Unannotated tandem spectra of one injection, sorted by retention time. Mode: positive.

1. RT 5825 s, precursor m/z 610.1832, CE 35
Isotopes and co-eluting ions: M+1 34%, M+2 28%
strong (>30%): 356.1600 355.1651 357.1158
medium (5-30%): 267.0327 268.0173 281.2156 221.1577 282.2177 269.0175 372.0706 593.4733
weak (<5%): 283.0916 222.1777 370.9844 578.0015 284.8433 373.1163 579.1242 285.9292 298.7970

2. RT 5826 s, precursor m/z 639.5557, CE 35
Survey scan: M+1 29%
strong (>30%): 389.3301 621.5242 407.1084 387.2213
medium (5-30%): 406.3579 620.5629 611.5440 371.3732 607.4355 579.5244 205.0795 369.3787 603.1602 218.9848 551.3657 580.5292 622.5094 537.3387
weak (<5%): 535.6932 519.6936 405.1528 529.7526 233.1160 497.5432 593.5622 595.4973 291.3463 509.0385 353.1660 427.4072 479.3375 578.7164 388.2122 501.5386 447.4773 564.8541

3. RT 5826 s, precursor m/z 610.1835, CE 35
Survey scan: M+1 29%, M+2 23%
strong (>30%): 355.1324
medium (5-30%): 267.0465 281.0736
weak (<5%): 221.0779 371.0563 284.9081 251.0114

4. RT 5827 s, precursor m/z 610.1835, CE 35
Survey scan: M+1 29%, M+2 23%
strong (>30%): 355.1368
medium (5-30%): 356.1729 267.0480 281.0824 221.0603
weak (<5%): 371.0259 268.0567 284.9238 576.9816

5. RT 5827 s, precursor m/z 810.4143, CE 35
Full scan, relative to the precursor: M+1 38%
strong (>30%): 792.6013 558.5114 612.5209 717.5034 735.5229 689.6736
medium (5-30%): 748.5890 501.5601 500.4955 791.7879 568.5126 562.4028 483.2849 630.6785 586.5942 566.6235 707.4599 584.5667 671.5129 764.6057 648.5406 774.5857 746.5877 540.4151 610.5723 499.6953 606.5931 643.5977 502.6017 535.4583 629.9849 654.4555 512.5590 672.5599 673.6455 460.2899

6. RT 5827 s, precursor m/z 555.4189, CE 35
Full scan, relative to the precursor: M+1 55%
strong (>30%): 363.2928 457.4548 365.4109
medium (5-30%): 415.2949 403.3590 405.4102 443.3928 499.5078 537.4568 429.4557 419.5050 431.4236 417.4210 471.4503 387.4149 513.6168 473.4695 456.5470 445.5281 279.3184 485.5372 293.3363 486.5126 265.2346 361.3275 401.2745 305.3518 375.3926 391.3248 321.3554 307.1598 225.0916 512.4765 281.2897 364.3662 527.6070

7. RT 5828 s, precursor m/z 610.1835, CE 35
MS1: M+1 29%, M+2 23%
strong (>30%): 356.1257 355.1470 357.1163
medium (5-30%): 266.9747 268.0677 281.0574 269.0692 282.1143 221.1046
weak (<5%): 372.0590 577.9746 593.5867 371.0792 285.0201 222.1189 283.1589 223.0422 286.0986 594.6441

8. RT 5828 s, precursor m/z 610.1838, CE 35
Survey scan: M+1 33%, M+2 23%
strong (>30%): 355.0678
medium (5-30%): 267.0566 281.0909 221.0492
weak (<5%): 371.0107 284.9522 577.0124 591.4581 415.1335

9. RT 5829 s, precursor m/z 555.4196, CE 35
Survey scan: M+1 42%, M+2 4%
strong (>30%): 363.3157 365.2812 457.5127
medium (5-30%): 405.4695 403.4658 443.4127 431.5197 471.5502 499.5367 417.4758 429.4773 537.3198 419.3867 415.4453 527.5411 279.2646 351.4158 321.0396 401.3909 375.4133 473.5335 485.4141 333.3968 512.5289 389.2855 265.1403 293.2525 349.3588 486.5001 445.5237 253.2327 335.2899 319.3543 267.2580 404.8597 307.1999

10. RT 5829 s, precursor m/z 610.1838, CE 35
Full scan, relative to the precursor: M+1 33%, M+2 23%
strong (>30%): 355.1002 356.0953
medium (5-30%): 267.0355 281.1341 221.0394
weak (<5%): 370.9677 268.0135 284.9688 592.6489 282.1376 576.8982

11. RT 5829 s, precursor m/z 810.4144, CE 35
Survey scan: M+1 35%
strong (>30%): 792.5745 558.4985 612.5021 735.5818 689.4642 717.5798 500.4620
medium (5-30%): 791.8960 501.5049 630.5156 748.6446 540.4279 648.5638 671.4891 568.4199 566.5687 584.5123 483.4659 562.4852 707.4824 774.6180 746.5779 594.4857 586.6139 414.1501 499.5035 498.6024 673.6186 460.3696 429.5146 773.7331 502.4893 764.5643 672.4871 645.6506 519.5471

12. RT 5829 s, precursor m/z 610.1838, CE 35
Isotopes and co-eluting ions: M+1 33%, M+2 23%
strong (>30%): 355.1678 356.1239 357.1910
medium (5-30%): 266.9868 268.1436 281.0611 282.1065 221.0045 269.1381 372.0551
weak (<5%): 593.5209 283.1976 577.8943 373.0324 371.0112 222.0369 594.3530 284.9904 265.0792

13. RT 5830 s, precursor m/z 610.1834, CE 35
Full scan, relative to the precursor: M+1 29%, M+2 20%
strong (>30%): 355.1033
medium (5-30%): 267.0928 281.1915 221.0713
weak (<5%): 371.0388 285.0206 576.9199 415.1181

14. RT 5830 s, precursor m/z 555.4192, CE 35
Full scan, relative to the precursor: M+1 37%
strong (>30%): 363.3059 457.4055
medium (5-30%): 365.3112 415.4998 403.3925 405.4650 443.4451 499.5300 471.5761 417.4710 429.4469 431.4299 473.4402 537.2630 513.5361 377.4656 401.2506 419.4875 351.3187 389.3941 375.3410 456.4182 349.3164 279.2128 486.5091 512.4797 379.4526 485.5511 265.2569 527.4957 293.3350 445.4912 335.2449 416.4254 267.2559 295.2890

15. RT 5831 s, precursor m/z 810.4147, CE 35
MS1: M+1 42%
strong (>30%): 792.6002 558.4600 612.4620 689.5540 717.5149
medium (5-30%): 735.4882 500.5046 748.5889 501.4409 791.8598 540.4348 630.5677 566.5910 707.5217 774.7029 568.6047 746.5555 671.4872 562.4177 483.5111 584.6303 586.5195 446.5217 672.4630 499.7952 654.5580 514.4063 764.6248 648.4300 498.5656 536.5333 673.5729 602.5320 610.5453 530.6208 444.3995

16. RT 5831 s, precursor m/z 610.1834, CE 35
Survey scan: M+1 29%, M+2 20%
strong (>30%): 355.0946
medium (5-30%): 356.1296 267.0056 281.1408 221.0935 371.0031
weak (<5%): 285.0515 268.1261 577.0053 282.1163

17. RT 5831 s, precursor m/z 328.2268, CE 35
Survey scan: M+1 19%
strong (>30%): 286.2567 268.2295
medium (5-30%): 310.2983 309.2090 270.1456 285.2796 284.2834
weak (<5%): 300.3590 242.2098 260.1704 228.2905 244.2516

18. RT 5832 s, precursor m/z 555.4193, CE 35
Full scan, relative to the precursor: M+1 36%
strong (>30%): 363.3197 457.4415 365.3615
medium (5-30%): 405.3976 499.4938 403.3666 415.3365 443.4081 429.4869 431.4747 445.4594 537.6230 377.4142 279.2416 417.3519 512.7888 456.4520 471.4011 513.5112 379.4335 319.2845 293.2697 265.2391 307.2762 401.3324 527.6693 416.4437 323.3068 349.3409 387.3972 433.4924 375.3589 335.2327 486.4225 526.4283 291.3111

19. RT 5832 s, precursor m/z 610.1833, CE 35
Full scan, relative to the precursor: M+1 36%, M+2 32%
strong (>30%): 355.1135
medium (5-30%): 267.0692 281.1561 221.1228
weak (<5%): 371.0195 285.0416 591.3976 577.0579 251.0540 415.1438

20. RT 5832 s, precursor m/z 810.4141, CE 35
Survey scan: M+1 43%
strong (>30%): 792.4180 558.5363 612.4826 689.4714
medium (5-30%): 717.5891 735.6255 748.4807 500.4735 630.4865 501.5131 540.5131 483.5250 774.5016 671.4528 648.4847 562.5566 586.5704 566.4976 512.5439 584.5406 707.4899 594.5979 568.6068 447.4360 502.4743 645.6144 672.4333 673.5855 446.5068 764.7088 746.6533 730.3220 576.4704 716.9786 610.5956 362.3125

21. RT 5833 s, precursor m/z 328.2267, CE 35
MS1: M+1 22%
strong (>30%): 286.2559 268.2499
medium (5-30%): 310.2964 309.2178 270.2941 285.2722
weak (<5%): 284.2212 300.2300 242.2616 260.1882 258.2642

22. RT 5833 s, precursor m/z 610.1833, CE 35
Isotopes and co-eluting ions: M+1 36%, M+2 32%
strong (>30%): 355.1012
medium (5-30%): 356.1022 267.0341 281.1158 221.0571
weak (<5%): 371.0412 268.0373 284.9220 282.2397 415.0883 592.6023 576.8771

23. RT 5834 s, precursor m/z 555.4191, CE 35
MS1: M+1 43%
strong (>30%): 363.3205 365.3722
medium (5-30%): 443.4376 405.4071 403.3962 417.4478 415.3783 537.4865 473.4791 429.4609 377.3941 513.6026 419.4805 431.5037 379.3568 456.7605 512.5788 375.3585 485.4724 279.2444 265.3338 389.4041 416.4805 445.4929 349.2913 307.2550 361.3914 418.4257 527.5970 401.3978 251.1598 433.4390 335.3111 459.5110 407.4952 351.4063

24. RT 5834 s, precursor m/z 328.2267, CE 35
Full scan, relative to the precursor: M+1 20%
strong (>30%): 286.2853 268.2359
medium (5-30%): 310.2650 270.2643 309.2595 285.3520
weak (<5%): 284.2422 300.2309 242.2231 271.2469

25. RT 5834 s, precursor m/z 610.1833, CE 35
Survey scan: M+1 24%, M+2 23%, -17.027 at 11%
strong (>30%): 355.1160
medium (5-30%): 267.0154 281.0655 221.1713
weak (<5%): 371.0020 591.4803 577.1491 284.8995

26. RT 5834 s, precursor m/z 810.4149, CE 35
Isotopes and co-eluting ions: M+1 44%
strong (>30%): 792.6666 612.6060 558.6133 500.5215 735.5841
medium (5-30%): 689.6230 717.5303 630.5881 748.4492 501.4800 540.5860 584.4306 774.6312 566.6432 586.5937 483.5029 707.5375 746.4846 568.5582 791.4811 764.4337 562.5886 671.5976 514.4836 648.6365 499.5888 673.5635 594.5172 414.4622 557.9178 606.4498 576.5009 512.6529 502.5701 672.4881 446.5023

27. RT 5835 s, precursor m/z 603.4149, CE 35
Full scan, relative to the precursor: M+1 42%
strong (>30%): 409.3305
medium (5-30%): 584.5322
weak (<5%): 585.4886

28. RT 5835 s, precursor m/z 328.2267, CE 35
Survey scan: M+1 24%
strong (>30%): 286.2758 268.2319
medium (5-30%): 310.2755 270.2294 285.2413 309.1644
weak (<5%): 284.2486 260.2136 300.2747 271.3261

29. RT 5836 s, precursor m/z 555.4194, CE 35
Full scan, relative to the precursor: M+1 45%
strong (>30%): 363.3318 365.3619
medium (5-30%): 457.4548 403.3364 415.4464 405.4113 417.5115 431.4055 471.5186 377.3973 499.5222 537.4026 429.3206 473.4001 513.5660 527.4605 401.3649 512.5040 485.3853 279.2135 375.4046 389.4614 351.3641 265.2614 419.4695 253.1495 307.2983 251.1837 379.3425 293.2520 445.5057 456.5180 349.2859 267.2488 305.2491 361.3243

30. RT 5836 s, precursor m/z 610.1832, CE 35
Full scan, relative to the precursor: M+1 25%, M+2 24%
strong (>30%): 355.1183
medium (5-30%): 267.0789 281.1745 221.1055 591.4832
weak (<5%): 370.9647 284.9556 577.0351 415.1400

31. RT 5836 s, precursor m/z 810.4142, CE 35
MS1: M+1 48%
strong (>30%): 792.6031 612.5046 558.5044 689.4512 500.4988 735.5388 791.8831 717.4468 748.5989
medium (5-30%): 630.5502 501.5623 774.6157 562.5727 671.5048 540.4816 584.4146 746.6096 566.5053 586.5844 764.6984 568.6282 483.5456 673.5339 594.6072 707.5146 499.2364 648.5732 446.3964 414.4265 429.4264 643.4307 699.5591 664.4911 517.6791 610.5963 460.3929

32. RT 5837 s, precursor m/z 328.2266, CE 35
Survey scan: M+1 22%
strong (>30%): 286.2747 268.2471
medium (5-30%): 310.2925 270.2578 285.2651 309.2671 284.2328
weak (<5%): 300.3226 260.1586 242.2430 258.2928 271.2749 183.1370

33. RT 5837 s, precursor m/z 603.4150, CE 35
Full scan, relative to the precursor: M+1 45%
strong (>30%): 409.3409
medium (5-30%): 584.5280
weak (<5%): 585.5447

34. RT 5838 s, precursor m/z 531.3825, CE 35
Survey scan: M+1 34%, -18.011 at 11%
strong (>30%): 489.4402 471.4412
medium (5-30%): 513.4834 373.3599 387.4036 345.3010 443.5446 432.3942 502.4921 363.4247 433.3910 461.4807 512.4311 391.3864 403.4084 343.3931 503.4834
weak (<5%): 404.4770 401.3493 419.4370 357.3976 329.1419 245.1750 361.3685 347.3510 331.3168 371.4321 417.3012 377.2139 405.4481 390.3183 447.5194 389.3089 402.3718 415.4884 261.1724

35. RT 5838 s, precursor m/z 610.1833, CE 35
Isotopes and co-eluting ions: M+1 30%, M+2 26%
strong (>30%): 355.0867
medium (5-30%): 267.0157 281.0925 221.1157
weak (<5%): 371.1596 591.5030 549.3928 284.8718 576.9742 415.0624 592.4911

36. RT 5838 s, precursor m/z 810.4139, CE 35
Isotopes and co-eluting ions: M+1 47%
strong (>30%): 792.5818 612.4925 558.5197 689.5417 717.5245 791.9056 630.3721 500.5203 748.6745 735.6423 501.4774
medium (5-30%): 586.5129 562.5094 774.5384 671.5638 483.4003 566.5865 746.6210 540.5521 568.5835 654.5980 584.4526 707.6633 414.1445 460.4955 499.4814 474.3880 446.3798 429.2925 673.6175 594.4289 648.4886 672.5670 747.8884 766.1133 512.5820

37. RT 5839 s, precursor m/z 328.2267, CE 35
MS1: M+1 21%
strong (>30%): 286.2986 268.2614
medium (5-30%): 310.3117 270.1163 309.3452 284.2589
weak (<5%): 300.3416 260.2419 242.1563 271.2305

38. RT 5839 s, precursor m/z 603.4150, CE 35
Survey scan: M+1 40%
strong (>30%): 409.3599
weak (<5%): 584.5268

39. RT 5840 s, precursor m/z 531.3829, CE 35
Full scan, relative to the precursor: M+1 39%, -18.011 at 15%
strong (>30%): 471.4220 489.4171
medium (5-30%): 373.4026 513.5307 387.3065 345.3538 433.4387 502.5035 461.4737 503.5484 391.3309 359.4261 512.6879
weak (<5%): 343.3796 372.3396 447.4371 501.4911 419.4376 331.2503 401.4525 303.1932 377.2665 347.3214 431.7344 442.4509 432.5029 333.2940 329.3275 460.4874 453.4832 247.2209 293.2998 389.4155 317.3386 390.4304 473.4697

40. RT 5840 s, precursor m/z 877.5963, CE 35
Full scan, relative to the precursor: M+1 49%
strong (>30%): 817.8155 817.0515 835.6733 757.7952 775.8063 565.6802 715.7289 858.7510 547.6497 859.8683
medium (5-30%): 587.6266 757.1386 845.8633 687.7502 774.9744 841.7358 733.6068 647.5136 832.7139 697.7264 531.8478 793.7413 589.4377 686.2227 564.4469 659.5204 761.5234 689.8223 575.6407 759.4421 663.4778 666.5723 819.8140 533.5562 629.7775 521.6837

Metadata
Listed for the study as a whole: Petroselinum crispum, blank sample
MS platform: LTQ-FT (Thermo Fisher Scientific)
Sample: cultivar: Paramount; organism: Petroselinum crispum; treatment: cultivation shelf grown, 34S labeled; tissue: root
Project: LC-MS analysis of parsley
Accession: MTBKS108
